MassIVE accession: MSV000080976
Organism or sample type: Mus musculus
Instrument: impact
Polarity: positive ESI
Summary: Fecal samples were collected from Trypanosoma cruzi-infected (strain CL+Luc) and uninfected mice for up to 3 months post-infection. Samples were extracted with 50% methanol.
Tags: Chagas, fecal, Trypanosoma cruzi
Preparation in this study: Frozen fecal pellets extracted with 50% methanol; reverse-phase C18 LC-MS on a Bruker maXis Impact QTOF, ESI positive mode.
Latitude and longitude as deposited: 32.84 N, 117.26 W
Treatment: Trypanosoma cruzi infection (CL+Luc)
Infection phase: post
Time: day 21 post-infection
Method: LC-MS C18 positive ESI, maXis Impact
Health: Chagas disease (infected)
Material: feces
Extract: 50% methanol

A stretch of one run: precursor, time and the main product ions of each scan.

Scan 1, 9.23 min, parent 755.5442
117.095:100  175.137:73  505.336:56  563.380:46  447.295:44  233.180:44  389.255:38  679.458:35  621.419:34  737.501:33  752.153:32  157.126:31  751.822:31  186.128:29  99.084:29  115.080:28  313.203:23  752.487:23  157.108:23  331.210:20  409.271:20  133.090:18

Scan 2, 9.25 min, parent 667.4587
87.049:100  664.437:93  117.095:92  175.135:73  664.101:64  505.337:57  389.256:51  447.297:51  133.090:45  157.126:45  177.115:44  664.771:42  99.085:38  115.078:36  621.415:35  89.064:34  665.107:27  665.449:27  653.414:27  535.348:27  563.376:27  393.210:25

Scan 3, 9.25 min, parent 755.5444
117.095:100  175.137:91  447.294:89  505.335:68  563.378:65  621.422:64  389.254:59  233.177:56  186.128:47  157.125:46  679.462:43  737.505:37  115.080:35  99.085:33  108.090:33  752.155:31  313.201:28  157.109:27  738.511:25  331.212:23  291.220:21  506.339:21

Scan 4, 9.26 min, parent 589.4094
447.296:100  505.342:82  389.254:77  117.095:69  175.138:66  586.056:63  587.549:54  565.353:47  313.198:40  468.303:38  563.378:37  89.066:33  410.266:32  371.242:31  525.341:30  157.128:29  81.036:28  587.883:27  439.784:26  438.295:26  449.272:23  586.724:23

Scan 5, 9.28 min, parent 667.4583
117.095:100  664.104:94  175.137:73  447.296:72  664.438:67  505.338:55  87.049:53  389.255:52  133.090:49  157.125:43  621.421:42  563.375:40  233.178:35  99.085:31  663.769:29  313.205:28  498.316:25  393.211:24  593.388:24  371.245:23  509.291:23  349.181:22

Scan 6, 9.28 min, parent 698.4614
698.458:100  87.048:15  696.217:13  696.466:10  117.096:9  696.761:8  695.973:7  447.293:6  696.426:6  133.090:5  621.421:5  679.455:5  505.335:5  177.120:5  389.253:5  175.136:4  563.377:4  115.079:3  157.128:3  233.178:3  313.194:3  695.446:3

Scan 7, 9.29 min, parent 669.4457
669.444:100  447.290:21  117.096:19  175.137:15  505.335:14  389.252:12  563.377:10  87.048:10  233.180:10  469.290:9  621.419:8  133.090:8  157.127:7  448.296:7  313.203:6  667.418:6  99.085:6  666.090:6  440.266:6  331.209:6  498.317:6  666.421:6

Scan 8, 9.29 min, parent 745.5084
117.095:100  175.137:49  115.080:37  447.296:36  99.085:29  505.336:28  389.252:26  233.177:26  742.495:25  133.092:24  737.500:23  742.157:23  621.419:22  563.378:22  87.049:22  177.116:21  679.458:20  157.124:20  745.512:19  687.464:18  742.827:17  743.997:17

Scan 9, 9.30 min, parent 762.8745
175.137:100  117.095:91  759.024:90  505.336:89  679.460:88  621.420:88  438.289:75  447.296:74  409.271:72  737.505:70  389.253:69  496.334:67  563.380:65  467.311:62  186.129:61  759.523:58  233.179:58  99.085:52  467.814:51  380.248:49  157.125:45  496.835:41

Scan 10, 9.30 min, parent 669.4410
669.445:100  447.294:22  505.339:16  117.095:16  389.254:15  87.049:14  563.377:13  133.089:9  667.740:7  115.079:7  99.085:7  621.416:7  313.199:7  175.137:7  233.179:6  625.380:6  469.291:6  89.063:6  393.209:6  331.213:6  371.247:6  186.128:6

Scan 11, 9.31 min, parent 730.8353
727.479:100  728.496:91  117.095:90  729.002:85  175.136:70  727.813:70  133.089:64  233.180:56  728.143:39  115.079:36  177.117:33  157.126:31  87.047:28  727.139:28  653.411:27  99.085:27  89.064:23  447.286:23  609.393:22  166.095:21  727.994:20  695.448:19

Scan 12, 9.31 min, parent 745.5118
117.095:100  175.138:68  742.159:62  745.517:60  133.091:55  157.126:54  99.085:50  505.333:48  741.815:43  233.179:43  742.490:43  115.080:42  447.296:42  87.048:39  389.250:38  621.424:37  563.378:36  744.000:36  679.464:35  177.115:33  737.512:33  743.759:32

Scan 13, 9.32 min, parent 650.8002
648.761:100  649.092:75  447.294:50  389.254:47  505.335:38  117.094:38  563.382:33  648.436:33  175.136:32  621.416:27  648.694:27  99.084:26  648.942:23  133.090:21  349.185:21  157.126:20  313.197:20  418.257:17  115.080:16  233.180:15  648.059:15  371.243:15

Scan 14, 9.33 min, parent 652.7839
649.427:100  505.332:86  117.095:85  389.251:72  563.372:72  649.759:69  175.137:68  447.293:60  621.418:51  133.090:40  99.085:39  371.246:37  331.210:36  177.116:35  233.182:34  418.255:34  649.095:32  639.388:32  476.301:31  349.185:30  157.127:30  581.354:29

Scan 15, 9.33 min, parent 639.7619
639.760:100  637.435:12  447.296:12  637.935:11  637.686:11  389.250:11  563.379:10  175.137:9  117.094:9  638.184:8  621.421:8  505.338:7  313.199:6  133.089:6  425.267:6  363.198:5  454.287:4  186.129:4  157.129:4  81.036:4  89.065:4  331.209:4

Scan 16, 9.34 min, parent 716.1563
117.095:100  712.802:92  133.089:69  713.137:67  175.137:58  713.473:58  233.179:49  157.126:48  712.471:45  99.085:41  177.115:36  115.079:35  713.806:33  89.063:30  419.260:30  712.965:24  454.284:24  623.405:23  697.428:22  651.424:21  477.295:21  81.075:21

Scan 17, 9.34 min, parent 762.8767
175.137:100  117.095:92  467.311:89  505.338:88  438.290:86  621.423:85  737.503:80  679.462:79  447.296:77  496.331:74  563.379:71  233.179:70  409.270:70  525.350:66  389.253:64  157.126:55  186.127:50  99.084:46  409.768:46  467.810:45  554.374:43  438.791:41

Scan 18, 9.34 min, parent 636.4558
634.416:100  634.080:85  634.751:70  117.095:67  505.338:63  389.251:57  447.294:56  175.137:52  563.378:44  115.080:40  157.126:34  233.180:29  607.399:29  87.048:29  621.414:28  421.246:27  133.089:26  99.084:25  371.244:25  331.212:25  363.201:24  313.203:22

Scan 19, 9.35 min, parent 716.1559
117.094:100  175.137:95  133.090:85  712.803:79  713.136:73  713.475:63  712.455:62  157.126:60  115.079:56  99.085:54  177.114:44  89.065:44  87.047:42  623.395:37  505.335:37  563.380:36  233.179:33  144.081:33  389.254:32  637.412:31  535.346:31  695.461:28

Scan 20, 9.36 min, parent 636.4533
634.081:100  634.415:80  634.753:67  389.253:48  447.293:45  117.094:42  175.137:38  505.336:37  563.378:32  621.426:21  133.090:21  115.078:20  233.178:20  313.200:20  537.327:18  371.243:17  595.369:17  448.299:17  454.283:17  157.127:16  421.239:16  177.115:16

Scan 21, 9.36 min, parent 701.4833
698.454:100  698.953:77  699.455:42  698.796:23  117.095:23  133.090:15  699.965:14  698.130:14  175.137:14  233.177:12  99.084:9  89.064:8  157.126:8  593.387:7  447.289:7  699.120:7  177.119:6  609.383:6  115.079:6  621.416:6  391.234:6  681.442:6

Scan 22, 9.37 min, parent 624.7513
624.750:100  389.252:15  447.295:13  621.415:11  117.095:11  133.090:10  563.372:9  505.335:9  313.201:8  175.137:7  377.216:7  490.311:7  551.341:6  622.024:6  461.295:6  233.177:6  432.273:5  331.212:5  609.378:5  371.240:5  99.085:5  622.419:5

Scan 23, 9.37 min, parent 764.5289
764.527:100  467.311:24  761.836:22  438.291:21  117.094:18  447.294:18  761.499:18  737.500:17  496.330:16  409.269:15  762.171:15  389.252:15  679.464:14  175.136:14  505.333:14  525.355:13  621.419:13  438.792:12  157.126:12  554.376:12  563.377:11  496.835:9

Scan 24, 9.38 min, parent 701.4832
698.453:100  698.955:77  699.461:40  117.095:24  175.136:17  157.126:16  133.089:15  233.178:13  698.132:13  99.084:12  89.065:12  698.797:12  115.079:9  699.962:9  389.253:8  447.291:8  549.356:8  697.794:8  675.454:7  87.049:7  681.430:7  679.462:7

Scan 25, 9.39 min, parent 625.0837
625.085:100  447.295:11  117.095:9  563.379:8  621.422:8  389.252:7  175.137:7  622.025:6  505.332:6  319.174:6  551.340:5  331.213:5  435.255:5  115.080:5  133.092:5  519.333:5  157.106:4  313.201:4  233.179:4  87.048:4  432.271:4  461.295:4

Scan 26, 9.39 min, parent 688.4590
688.458:100  117.094:18  685.455:18  685.217:15  175.137:15  685.767:10  684.962:10  133.089:10  685.718:8  447.296:7  233.177:7  449.270:6  389.250:6  99.085:6  505.340:6  89.063:5  679.461:5  391.235:5  419.262:5  681.441:5  432.276:5  651.425:5

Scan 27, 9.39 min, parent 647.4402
117.095:100  624.753:63  447.293:53  175.135:52  505.339:51  625.085:48  389.253:39  563.378:38  644.070:37  647.437:36  133.090:35  157.127:34  644.759:33  644.420:31  621.415:30  625.415:29  645.486:25  371.247:24  645.415:24  233.179:23  99.086:23  331.195:23

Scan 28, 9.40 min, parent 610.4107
610.408:100  389.254:11  447.293:10  505.335:9  117.095:8  133.092:6  175.139:6  565.359:6  449.276:6  563.378:5  391.234:5  87.048:4  333.189:4  186.125:4  497.318:4  115.082:4  410.260:3  97.070:3  233.180:3  507.313:3  468.302:3  352.217:3

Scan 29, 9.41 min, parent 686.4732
683.451:100  683.787:85  117.096:69  684.958:58  99.085:44  133.089:42  175.136:41  683.200:40  157.126:37  684.124:36  683.112:36  177.118:35  115.079:35  447.288:32  684.457:32  505.336:31  563.375:31  389.245:31  233.177:31  684.711:29  637.418:28  491.317:26

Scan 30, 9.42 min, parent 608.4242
389.252:100  447.294:95  505.336:90  117.094:74  563.379:74  605.398:70  371.245:51  186.127:43  175.136:41  565.360:40  605.739:39  87.049:39  410.260:39  449.271:39  157.125:38  439.279:36  605.062:36  391.233:34  468.295:34  233.181:33  331.211:33  157.107:32

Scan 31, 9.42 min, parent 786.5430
786.542:100  117.095:9  505.336:8  447.294:8  621.420:8  563.376:7  389.252:7  175.137:7  679.461:5  186.128:4  737.500:4  233.178:4  331.211:4  157.109:4  157.126:4  622.424:3  764.199:2  738.504:2  115.080:2  764.528:2  564.383:2  390.257:2

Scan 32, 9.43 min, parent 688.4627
688.459:100  685.212:14  685.457:13  117.095:12  563.377:9  447.294:8  233.180:8  99.084:8  87.049:8  389.249:8  175.137:8  684.963:7  505.335:7  133.089:7  157.125:6  393.211:6  115.078:6  177.115:6  685.774:5  89.064:5  679.460:5  621.419:5

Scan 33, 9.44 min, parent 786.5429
786.542:100  447.295:9  117.095:8  505.339:8  175.137:8  563.377:7  389.254:7  621.419:7  679.459:5  737.501:5  186.128:4  157.107:4  233.178:4  331.213:3  157.125:3  564.381:3  506.339:3  215.147:2  313.203:2  764.527:2  680.464:2  448.301:2

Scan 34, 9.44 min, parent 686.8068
685.215:100  117.095:58  175.137:57  683.448:56  684.966:55  447.292:49  683.783:48  389.252:37  563.376:33  684.459:32  505.338:31  133.090:31  683.117:30  411.247:27  233.178:27  157.127:26  679.457:25  99.086:25  115.079:24  684.717:22  87.050:22  684.115:22

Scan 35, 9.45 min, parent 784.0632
781.185:100  780.849:91  781.517:70  117.095:53  447.295:44  175.137:42  505.337:36  389.255:35  563.377:35  781.843:30  621.419:30  679.461:26  186.128:22  782.182:22  737.504:21  233.178:19  157.126:19  764.529:16  157.108:15  331.212:15  115.079:14  564.377:12

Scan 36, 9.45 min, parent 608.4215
605.065:100  605.398:93  447.292:42  505.340:40  117.095:38  605.736:33  389.253:32  563.374:29  439.285:26  449.272:24  175.138:22  410.256:21  115.079:20  99.084:19  233.178:18  331.211:17  87.047:16  507.313:16  391.232:15  81.036:15  497.326:15  565.373:15

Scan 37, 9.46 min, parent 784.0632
780.850:100  781.182:88  781.521:77  117.095:56  447.294:50  505.336:42  781.852:38  175.137:37  563.378:37  621.420:35  737.503:33  389.254:32  233.178:29  157.108:26  679.459:23  157.125:19  115.080:18  782.188:17  764.531:17  186.129:17  764.196:17  331.213:15

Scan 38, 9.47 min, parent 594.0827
505.336:100  447.294:94  389.251:85  591.385:81  563.373:67  405.247:62  175.136:56  463.292:55  591.641:52  115.079:49  475.302:45  521.331:43  313.196:42  117.095:40  592.144:36  331.215:34  388.744:33  591.732:33  233.179:31  522.337:30  347.204:30  591.063:29

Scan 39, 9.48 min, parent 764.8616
764.864:100  467.310:32  438.290:31  409.270:27  117.095:25  525.352:24  496.331:21  175.137:21  447.295:20  389.253:20  737.504:19  505.335:17  679.461:16  621.417:16  554.376:15  157.126:15  467.813:14  380.249:13  761.496:13  496.836:12  99.085:12  563.381:12

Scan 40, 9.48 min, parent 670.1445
668.439:100  668.103:59  117.095:46  447.293:37  175.136:34  505.333:32  389.251:25  563.375:24  621.419:24  133.091:23  233.179:21  349.186:21  157.125:19  87.049:19  667.416:18  639.393:18  313.203:17  667.740:17  115.080:17  99.084:17  433.279:17  331.209:16

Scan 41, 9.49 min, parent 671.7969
668.773:100  668.438:89  117.094:88  447.295:81  505.337:68  175.138:63  669.442:61  563.371:55  389.250:53  669.115:39  668.108:38  133.090:37  621.415:37  87.049:36  157.126:35  115.079:35  669.935:30  233.180:29  99.084:26  639.392:26  564.377:23  349.191:23

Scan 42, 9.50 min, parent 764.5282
764.529:100  438.290:17  117.096:17  447.294:16  496.333:15  467.312:15  737.502:15  175.137:14  409.271:14  761.165:14  761.498:14  389.251:12  505.337:12  679.460:12  525.352:11  621.421:11  563.376:10  554.373:10  467.811:9  99.084:8  438.793:8  157.126:8

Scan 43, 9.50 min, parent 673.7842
673.785:100  447.292:15  117.095:13  505.335:13  389.250:12  563.373:8  175.137:8  621.422:7  418.253:7  99.084:6  133.090:5  581.355:5  233.177:5  349.184:5  313.203:5  115.080:5  87.048:5  534.343:5  331.212:4  476.303:4  622.422:4  157.127:4

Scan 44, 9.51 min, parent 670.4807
668.440:100  668.104:76  668.774:58  117.095:31  389.249:30  505.335:30  175.136:28  621.417:26  447.291:26  563.375:25  87.049:18  133.089:18  233.178:17  349.186:14  331.208:14  166.094:13  157.127:13  99.085:12  476.300:12  639.393:12  644.427:12  667.416:12

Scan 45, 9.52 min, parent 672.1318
117.095:100  447.294:78  668.775:78  505.333:76  669.434:74  668.443:70  175.138:63  669.112:55  133.090:50  389.251:48  563.375:48  621.416:47  115.080:44  407.228:39  87.049:38  157.127:35  313.201:34  99.084:33  669.933:32  349.182:29  665.448:28  233.178:26

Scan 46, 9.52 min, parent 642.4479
639.420:100  117.096:52  447.296:47  175.137:46  639.169:43  640.412:37  639.662:36  389.252:35  563.378:30  621.420:28  638.917:28  640.915:28  639.762:28  133.090:27  640.094:27  505.334:26  157.126:21  493.300:18  433.282:18  549.360:18  419.261:17  432.274:17

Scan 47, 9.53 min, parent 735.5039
732.484:100  732.152:89  117.094:89  175.137:50  731.814:48  732.814:46  133.090:44  157.126:37  732.999:32  732.744:31  99.084:31  115.080:30  233.179:28  177.118:26  447.289:26  89.063:25  711.454:24  505.336:21  621.405:18  433.268:17  563.374:16  732.004:16

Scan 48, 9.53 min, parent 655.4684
653.427:100  653.763:95  117.095:51  447.296:44  389.251:38  505.333:38  175.137:36  621.424:35  563.374:32  115.080:23  157.127:22  233.178:22  133.090:21  313.200:20  595.369:20  629.757:20  363.205:19  454.286:18  537.325:18  512.330:18  87.048:16  371.241:16

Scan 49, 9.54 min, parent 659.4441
659.442:100  447.294:24  505.333:17  389.252:16  563.377:16  621.420:13  175.135:13  117.095:13  653.408:12  363.199:11  313.203:10  233.178:10  454.285:10  133.090:10  512.330:9  396.243:8  541.345:8  433.280:8  157.126:8  331.211:7  425.265:7  483.309:7

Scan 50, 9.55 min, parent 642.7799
447.295:100  639.425:97  389.252:93  505.335:92  117.095:90  175.137:89  563.378:68  640.413:67  621.422:53  157.126:50  99.085:47  133.090:45  640.915:42  433.274:42  377.217:41  551.342:37  374.229:37  639.759:36  609.382:35  151.089:35  493.301:33  640.102:32

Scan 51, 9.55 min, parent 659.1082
659.107:100  447.295:13  505.337:12  563.380:9  133.090:9  117.095:8  175.136:8  389.251:7  621.419:7  233.179:6  653.408:6  313.201:6  99.085:6  371.242:5  483.302:5  479.290:5  409.266:5  186.127:5  657.421:5  537.325:5  305.158:4  425.266:4

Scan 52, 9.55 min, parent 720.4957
117.095:100  717.810:80  175.136:79  717.470:77  87.048:47  233.178:46  717.142:46  718.141:40  133.089:39  157.126:38  447.286:34  99.084:30  115.079:29  716.802:27  177.115:26  419.260:26  89.064:21  709.466:20  477.302:19  718.471:19  505.333:19  461.297:19

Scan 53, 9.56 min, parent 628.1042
447.293:100  117.094:70  626.423:68  625.086:67  389.253:61  624.748:56  505.337:54  621.417:48  563.374:47  175.135:42  233.178:42  391.235:39  623.397:36  410.259:35  331.213:34  99.084:33  449.274:33  625.419:32  439.284:31  313.199:30  133.090:29  448.297:29

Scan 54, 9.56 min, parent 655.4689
653.765:100  653.428:93  447.292:24  117.095:21  389.253:20  505.333:18  563.381:17  629.756:16  175.137:16  133.089:14  629.421:13  621.413:13  233.181:11  331.214:10  371.242:9  177.119:8  425.265:8  454.286:7  99.083:7  512.327:7  595.370:7  421.239:7

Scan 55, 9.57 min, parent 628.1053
447.295:100  117.095:91  505.339:86  563.379:84  621.419:80  389.252:78  626.420:73  175.136:51  381.243:46  99.085:46  623.399:45  391.235:43  157.126:43  233.177:41  507.314:41  115.080:39  449.278:37  565.359:35  409.274:35  333.190:32  186.130:32  177.117:32

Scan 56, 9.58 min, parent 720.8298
117.095:100  717.470:89  717.806:69  717.137:63  175.136:54  87.049:52  157.125:48  505.336:43  133.090:42  177.115:36  447.293:35  621.418:32  99.085:32  679.464:32  233.177:31  665.444:29  563.376:28  637.407:28  115.079:25  389.251:25  718.142:24  718.483:22

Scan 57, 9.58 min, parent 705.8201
702.799:100  703.131:91  117.095:72  175.138:66  703.468:62  702.460:52  133.091:38  233.179:38  447.295:37  703.804:37  99.085:35  157.126:33  115.079:31  563.376:30  389.257:24  681.441:24  177.117:23  637.414:23  653.412:23  391.234:23  651.440:23  477.302:22

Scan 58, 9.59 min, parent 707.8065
707.806:100  117.095:12  133.090:8  175.137:8  505.328:8  447.293:7  679.459:5  115.080:5  563.380:5  177.118:5  89.065:5  681.446:5  621.415:4  477.308:4  388.244:4  99.086:4  446.289:4  87.048:4  233.179:4  157.126:4  389.247:4  680.465:3

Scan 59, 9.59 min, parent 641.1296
639.088:100  638.754:95  639.425:69  639.163:24  505.340:22  117.095:22  447.295:21  389.251:18  621.419:17  115.081:14  637.681:14  563.377:13  133.089:13  432.271:13  377.218:12  638.921:12  493.300:11  313.198:10  609.384:9  403.249:9  319.175:9  615.416:8

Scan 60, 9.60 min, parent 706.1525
117.095:100  702.800:88  703.138:77  133.090:74  175.137:74  447.292:63  621.421:51  505.332:49  703.462:47  115.079:46  157.127:43  389.254:43  99.085:42  703.788:37  702.459:36  233.178:35  563.381:34  419.264:32  491.319:32  89.064:32  87.049:30  477.304:29

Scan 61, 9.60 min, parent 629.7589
629.758:100  447.296:13  505.337:9  389.252:9  627.909:8  626.679:8  117.095:7  628.165:7  563.377:7  175.137:7  621.420:6  626.929:6  313.202:5  623.398:5  565.362:5  449.276:5  410.261:4  233.178:4  439.277:4  391.233:4  157.107:4  468.300:4

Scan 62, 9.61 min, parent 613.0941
447.294:100  505.337:87  389.252:78  563.380:75  117.095:63  405.245:53  175.136:52  446.288:50  611.400:49  610.413:49  521.333:45  463.286:42  331.212:40  233.180:40  133.089:38  579.371:36  448.301:33  475.304:33  610.078:33  504.326:31  115.080:31  388.249:30

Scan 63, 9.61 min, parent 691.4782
688.458:100  688.127:63  117.096:60  688.794:52  175.137:46  447.292:38  99.085:36  689.445:35  691.468:29  233.177:26  133.090:26  87.049:26  157.126:25  621.417:25  313.201:24  505.329:24  389.246:23  115.081:23  477.306:22  687.787:22  563.378:19  679.450:19
